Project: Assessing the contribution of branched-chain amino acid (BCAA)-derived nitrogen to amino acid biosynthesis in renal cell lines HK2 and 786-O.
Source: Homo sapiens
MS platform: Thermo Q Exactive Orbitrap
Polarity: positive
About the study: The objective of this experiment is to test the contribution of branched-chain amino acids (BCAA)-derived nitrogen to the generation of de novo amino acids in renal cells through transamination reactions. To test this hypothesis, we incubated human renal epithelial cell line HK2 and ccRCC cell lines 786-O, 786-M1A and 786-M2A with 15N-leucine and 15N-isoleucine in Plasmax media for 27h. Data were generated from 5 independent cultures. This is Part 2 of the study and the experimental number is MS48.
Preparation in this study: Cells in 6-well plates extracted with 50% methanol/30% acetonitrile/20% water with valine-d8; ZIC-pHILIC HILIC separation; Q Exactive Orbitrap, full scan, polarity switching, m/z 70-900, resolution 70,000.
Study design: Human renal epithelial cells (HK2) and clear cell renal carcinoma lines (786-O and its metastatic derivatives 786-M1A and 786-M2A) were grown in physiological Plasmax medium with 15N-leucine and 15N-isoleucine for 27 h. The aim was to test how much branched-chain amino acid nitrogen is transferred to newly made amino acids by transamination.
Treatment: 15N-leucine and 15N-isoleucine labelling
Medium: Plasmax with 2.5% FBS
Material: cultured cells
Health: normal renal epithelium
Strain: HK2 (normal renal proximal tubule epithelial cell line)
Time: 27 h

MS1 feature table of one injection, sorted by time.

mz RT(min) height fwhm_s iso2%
621.066 13.19 3.8e5 11 -
712.860 13.19 3.2e5 5 -
613.156 13.19 2.9e5 14 -
289.255 13.19 2.7e5 100 -
712.574 13.19 1.7e5 30 -
664.671 13.19 1.5e5 14 -
262.896 13.19 1.0e5 10 -
156.101 13.19 1.0e5 103 -
212.010 13.19 9.4e4 59 -
723.928 13.19 9.3e4 13 -
150.026 13.19 8.6e4 67 -
709.645 13.21 6.4e5 33 -
712.074 13.21 4.1e5 5 -
712.290 13.21 1.5e5 35 -
724.070 13.21 1.3e5 15 -
619.693 13.21 1.0e5 8 -
621.566 13.23 1.0e6 24 -
711.358 13.23 4.6e5 42 -
263.086 13.23 4.3e5 10 -
664.739 13.23 1.2e5 13 -
270.180 13.23 9.8e4 42 -
570.455 13.23 9.6e4 48 -
306.074 13.23 9.1e4 41 -
724.214 13.23 8.7e4 13 -
249.071 13.25 3.4e5 10 -
342.201 13.25 2.2e5 42 -
212.063 13.25 1.7e5 19 -
711.644 13.25 1.5e5 44 -
248.076 13.25 1.5e5 9 -
270.147 13.27 1.3e5 40 -
212.178 13.27 1.1e5 40 -
212.086 13.29 4.3e5 33 -
260.221 13.29 2.6e5 107 -
529.984 13.29 2.2e5 35 -
525.028 13.29 1.3e5 38 -
162.075 13.29 1.1e5 106 -
170.128 13.29 1.0e5 43 -
262.049 13.32 5.1e5 30 -
188.115 13.32 4.5e5 4 -
212.084 13.32 4.3e5 44 -
